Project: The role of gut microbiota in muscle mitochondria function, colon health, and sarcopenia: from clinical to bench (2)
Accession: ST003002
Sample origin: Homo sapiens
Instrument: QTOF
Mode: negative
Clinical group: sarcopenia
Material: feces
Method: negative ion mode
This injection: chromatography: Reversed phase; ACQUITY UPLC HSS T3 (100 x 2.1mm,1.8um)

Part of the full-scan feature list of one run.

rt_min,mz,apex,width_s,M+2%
12.15,336.971,2.9e2,3,-
12.16,536.972,1.3e3,4,-
12.16,361.988,8.0e2,9,-
12.16,174.992,7.7e2,10,-
12.16,176.986,6.9e2,13,-
12.16,694.961,5.5e2,2,-
12.16,412.986,4.4e2,4,-
12.16,676.988,4.3e2,2,-
12.16,696.982,3.5e2,4,-
12.17,848.956,1.1e3,2,-
12.17,708.940,1.1e3,3,-
12.17,156.982,9.2e2,7,-
12.17,632.955,8.4e2,5,-
12.17,368.923,7.1e2,6,-
12.17,334.974,6.6e2,7,-
12.17,710.937,5.5e2,2,-
12.17,388.887,5.4e2,6,-
12.17,129.023,5.3e2,7,-
12.17,554.945,5.1e2,4,-
12.17,866.929,4.7e2,2,-
12.17,634.951,4.3e2,4,-
12.17,428.963,4.2e2,5,-
12.17,930.958,3.7e2,2,-
12.17,982.901,3.6e2,2,-
12.17,395.938,3.1e2,5,-
12.17,728.908,3.0e2,2,-
12.18,175.962,8.7e2,5,-
12.18,377.966,8.5e2,12,-
12.18,790.943,8.4e2,3,-
12.18,474.967,8.2e2,6,-
12.18,238.969,7.4e2,5,-
12.18,568.925,5.5e2,3,-
12.18,350.946,5.5e2,11,-
12.18,386.891,4.9e2,5,-
12.18,652.924,4.2e2,2,-
12.18,570.921,4.1e2,3,-
12.18,792.942,3.8e2,3,-
12.18,650.934,3.4e2,3,-
12.18,177.957,3.3e2,3,-
12.18,472.967,3.0e2,3,-
12.19,370.918,6.3e2,6,-
12.19,352.942,4.1e2,9,-
12.19,131.973,6.1e2,7,-
12.19,413.912,5.0e2,7,-
12.19,476.964,4.5e2,5,-
12.19,457.997,4.2e2,5,-
12.19,316.978,4.0e2,9,-
12.19,390.882,2.8e2,2,-
12.20,210.930,1.3e3,8,-
12.20,237.950,1.1e3,8,-
12.20,270.974,8.7e2,12,-
12.20,237.973,4.7e2,6,-
12.21,415.906,4.7e2,5,-
12.21,216.924,4.3e2,4,-
12.21,509.286,2.6e2,8,-
12.22,231.978,4.2e2,7,-
12.22,107.928,3.4e2,2,-
12.22,263.035,3.3e2,6,-
12.23,204.000,9.0e2,10,-
12.23,379.961,7.9e2,9,-
12.23,370.889,4.6e2,7,-
12.23,981.016,4.3e2,15,-
12.23,190.982,3.9e2,5,-
12.24,212.927,9.0e2,9,-
12.24,381.957,4.0e2,9,-
12.24,221.024,3.3e2,6,-
12.24,352.917,1.0e3,8,-
12.24,372.885,5.2e2,9,-
12.25,239.945,4.3e2,7,-
12.26,103.977,5.7e2,6,-
12.26,364.937,2.6e2,4,-
12.27,214.896,5.5e2,10,-
12.27,150.938,5.4e2,8,-
12.27,215.901,4.2e2,5,-
12.28,434.920,2.9e2,4,-
12.28,131.867,2.8e2,3,-
12.29,61.989,1.0e3,7,-
12.29,274.918,6.9e2,9,-
12.29,188.882,4.8e2,8,-
12.29,127.873,6.6e2,9,-
12.29,213.906,6.0e2,5,-
12.29,212.901,6.0e2,9,-
12.29,186.886,5.8e2,8,-
12.29,129.870,5.7e2,7,-
12.29,242.919,3.7e2,3,-
12.29,101.002,3.5e2,8,-
12.29,159.940,2.9e2,6,-
12.30,194.956,1.1e3,7,-
12.30,240.924,1.0e3,5,-
12.30,276.930,6.4e2,8,-
12.30,232.872,3.6e2,8,-
12.30,114.949,3.2e2,4,-
12.31,178.951,5.2e2,8,-
12.32,254.949,9.6e2,9,-
12.32,170.833,5.2e2,4,-
12.33,191.857,1.0e3,5,-
12.33,172.830,5.9e2,2,-
12.33,168.835,5.5e2,5,-
12.33,206.974,4.5e2,3,-
12.33,119.037,2.7e2,3,-
12.33,160.936,2.6e2,2,-
12.34,216.881,8.4e2,3,-
12.34,218.876,6.5e2,5,-
12.34,148.968,6.0e2,13,-
12.34,177.913,5.8e2,3,-
12.34,147.861,5.1e2,2,-
12.34,245.895,4.7e2,2,-
12.34,193.854,4.2e2,4,-
12.34,141.937,3.1e2,3,-
12.34,189.861,1.1e3,4,-
12.34,172.882,6.8e2,10,-
12.34,134.868,4.8e2,2,-
12.35,94.981,4.8e2,6,-
12.36,166.835,9.6e2,5,-
12.36,170.910,6.9e2,5,-
12.36,182.930,4.5e2,7,-
12.36,208.825,3.2e2,3,-
12.37,193.816,1.3e3,22,-
12.37,168.913,1.1e3,6,-
12.37,171.889,8.5e2,3,-
12.37,144.870,5.8e2,2,-
12.37,146.866,4.1e2,2,-
12.37,192.849,3.3e2,4,-
12.38,190.852,1.0e3,5,-
12.38,955.968,9.8e2,5,-
12.38,92.929,5.1e2,4,-
12.38,173.886,4.8e2,4,-
12.38,256.845,3.3e2,4,-
12.38,216.853,8.4e2,6,-
12.38,97.932,7.4e2,12,-
12.38,198.808,6.5e2,5,-
12.38,196.810,4.1e2,20,-
12.38,161.843,3.6e2,13,-
12.38,277.770,2.9e2,5,-
12.39,198.907,1.0e3,17,-
12.39,243.790,6.2e2,10,-
12.39,223.847,4.7e2,5,-
12.39,253.846,4.0e2,5,-
12.40,241.793,7.6e2,10,-
12.40,158.847,6.9e2,21,-
12.40,200.905,4.6e2,16,-
12.40,157.863,4.0e2,9,-
12.41,245.895,1.1e3,4,-
12.41,115.921,6.9e2,7,-
12.41,161.915,4.2e2,9,-
12.41,280.866,3.6e2,3,-
12.41,83.932,3.5e2,5,-
12.42,222.952,1.2e3,15,-
12.42,201.905,3.6e2,15,-
12.42,206.975,2.4e2,4,-
12.43,220.847,2.5e2,5,-
12.44,363.941,3.7e2,3,-
12.44,520.908,2.8e2,7,-
12.45,177.913,7.0e2,8,-
12.45,223.844,5.1e2,3,-
12.45,132.867,3.2e2,6,-
12.46,59.015,3.1e2,9,-
12.47,178.951,3.3e2,6,-
12.48,217.852,3.3e2,4,-
12.48,259.816,9.1e2,11,-
12.50,141.017,5.1e2,13,-
12.50,170.911,2.8e2,8,-
12.51,983.990,3.6e2,8,-
12.51,173.012,2.9e2,8,-
12.55,119.947,4.7e2,21,-
12.55,146.939,3.0e2,4,-
12.55,981.015,3.0e2,12,-
12.56,195.933,1.3e3,18,-
12.56,146.966,1.0e3,15,-
12.57,92.929,3.4e2,9,-
12.58,179.841,8.7e2,11,-
12.58,249.978,3.5e2,6,-
12.58,217.864,3.3e2,4,-
12.58,255.861,2.7e2,4,-
12.58,177.845,9.6e2,10,-
12.58,125.874,7.9e2,11,-
12.58,197.930,4.5e2,16,-
12.58,185.876,3.1e2,4,-
12.58,295.736,2.9e2,3,-
12.61,223.848,8.6e2,11,-
12.61,184.884,3.6e2,7,-
12.62,154.918,3.5e2,3,-
12.62,181.839,3.0e2,10,-
12.63,122.894,4.4e2,10,-
12.64,87.926,4.3e2,42,-
12.67,238.886,6.6e2,7,-
12.67,234.871,2.9e2,3,-
12.68,212.902,3.7e2,3,-
12.68,257.924,4.5e2,29,-
12.68,488.737,3.6e2,16,-
12.69,196.924,4.7e2,21,-
12.69,472.771,3.2e2,8,-
12.69,265.918,2.9e2,4,-
12.70,368.790,7.6e2,17,-
12.70,374.805,5.5e2,21,-
12.70,226.824,3.3e2,7,-
12.71,243.845,6.6e2,15,-
12.71,196.885,5.1e2,13,-
12.72,250.846,3.6e2,12,-
12.72,260.873,2.8e2,7,-
12.73,179.882,9.8e2,13,-
12.73,336.857,5.7e2,29,-
12.73,115.921,4.1e2,6,-
12.73,259.838,3.6e2,6,-
12.73,305.797,3.1e2,6,-
12.73,332.838,3.1e2,7,-
12.73,345.808,2.8e2,6,-
12.73,352.823,1.0e3,19,-
12.73,150.938,8.2e2,19,-
12.73,314.874,6.4e2,15,-
12.73,152.917,6.4e2,19,-
12.73,450.789,4.2e2,15,-
12.74,168.911,3.0e2,6,-
12.75,384.760,4.6e2,16,-
12.75,135.916,3.7e2,12,-
12.76,218.904,5.6e2,16,-
12.76,234.872,3.3e2,5,-
12.76,143.915,2.7e2,5,-
12.78,183.877,4.6e2,16,-
12.78,270.829,9.6e2,26,-
12.78,209.902,3.4e2,7,-
12.78,226.824,2.3e2,2,-
12.79,272.828,3.6e2,16,-
12.80,503.701,6.0e2,15,-
12.80,1036.991,3.1e2,10,-
12.80,195.877,3.0e2,3,-
12.80,80.957,3.0e2,8,-
12.80,162.893,2.7e2,7,-
12.81,166.910,8.7e2,35,-
12.81,238.889,7.0e2,18,-
12.81,245.843,4.5e2,13,-
12.82,287.830,5.4e2,20,-
12.82,265.918,3.6e2,3,-
12.83,367.788,6.7e2,21,-
12.83,406.743,3.6e2,13,-
12.83,389.769,6.6e2,27,-
12.83,180.831,4.9e2,36,-
12.84,178.951,1.2e3,23,-
12.84,203.857,4.0e2,51,-
12.84,390.772,3.9e2,20,-
12.86,257.820,3.1e2,4,-
12.87,346.814,4.1e2,21,-
12.87,251.845,3.2e2,3,-
12.88,249.839,4.3e2,20,-
12.88,226.824,4.3e2,18,-
12.88,245.866,4.3e2,2,-
12.88,162.807,4.2e2,4,-
12.88,234.871,3.3e2,3,-
12.88,200.945,3.7e2,30,-
12.89,157.863,3.7e2,6,-
12.90,168.910,3.0e2,3,-
12.91,329.841,7.4e2,31,-
12.93,245.844,3.2e2,2,-
12.93,223.822,3.1e2,4,-
12.93,100.927,2.8e2,6,-
12.96,181.938,4.1e2,17,-
12.97,118.927,3.7e2,7,-
12.97,405.828,3.5e2,22,-
12.97,183.877,3.8e2,16,-
13.03,255.821,3.6e2,39,-
13.05,192.958,2.8e2,3,-
13.07,223.824,2.7e2,2,-
13.08,157.863,2.6e2,4,-
13.09,305.797,5.3e2,42,-
13.11,124.891,3.2e2,5,-
13.11,152.917,2.6e2,6,-
13.12,221.825,5.4e2,21,-
13.13,514.892,2.9e2,10,-
13.15,172.881,3.8e2,3,-
13.15,981.017,3.4e2,9,-
13.16,983.990,2.4e2,4,-
13.17,291.989,3.0e2,3,-
13.17,216.878,3.1e2,7,-
13.20,212.900,2.7e2,6,-
13.22,223.822,3.7e2,16,-
13.23,195.906,2.8e2,3,-
13.23,275.824,2.6e2,5,-
13.25,221.825,5.4e2,10,-
13.26,226.824,2.6e2,6,-
13.29,204.863,2.7e2,8,-
13.30,180.831,3.4e2,27,-
13.30,1036.994,2.8e2,6,-
13.32,119.947,3.4e2,8,-
13.32,217.861,2.8e2,9,-
13.32,195.906,3.7e2,23,-
13.36,227.930,2.6e2,2,-
13.39,514.891,2.6e2,8,-
13.40,329.841,3.6e2,7,-
13.40,139.873,3.0e2,6,-
13.41,157.863,2.8e2,4,-
13.42,223.822,3.1e2,9,-
13.42,178.963,2.6e2,4,-
13.44,183.878,3.2e2,14,-
13.47,255.232,2.5e2,3,-
13.48,217.861,3.1e2,6,-
13.51,168.913,2.8e2,2,-
13.51,393.893,3.2e2,6,-
13.52,150.938,3.3e2,3,-
13.54,119.947,3.3e2,5,-
13.55,255.232,3.0e2,4,-
13.56,124.891,4.5e2,46,-
13.58,141.840,2.7e2,3,-
13.62,183.877,2.8e2,2,-
13.62,305.797,2.6e2,7,-
13.62,150.937,2.6e2,3,-
13.63,203.858,3.7e2,6,-
13.66,393.892,3.0e2,16,-
13.67,267.940,3.9e2,13,-
13.67,255.232,3.7e2,5,-
13.68,955.965,2.9e2,4,-
13.70,208.930,3.7e2,34,-
13.70,232.874,3.7e2,8,-
13.70,87.926,3.2e2,6,-
13.71,147.946,3.2e2,4,-
13.71,217.860,3.2e2,6,-
13.71,139.872,2.9e2,11,-
13.73,99.926,2.8e2,4,-
13.76,200.945,3.4e2,7,-
13.80,113.988,2.9e2,4,-
13.81,245.865,4.4e2,4,-
13.81,255.860,3.1e2,3,-
13.82,87.926,3.2e2,7,-
13.84,99.926,3.4e2,5,-
13.87,194.956,2.5e2,4,-
13.89,250.981,2.9e2,4,-
13.91,172.880,2.8e2,4,-
13.91,232.874,2.8e2,3,-
13.91,217.861,3.1e2,6,-
13.92,292.894,2.6e2,2,-
13.93,267.936,4.5e2,7,-
13.95,195.907,3.0e2,5,-
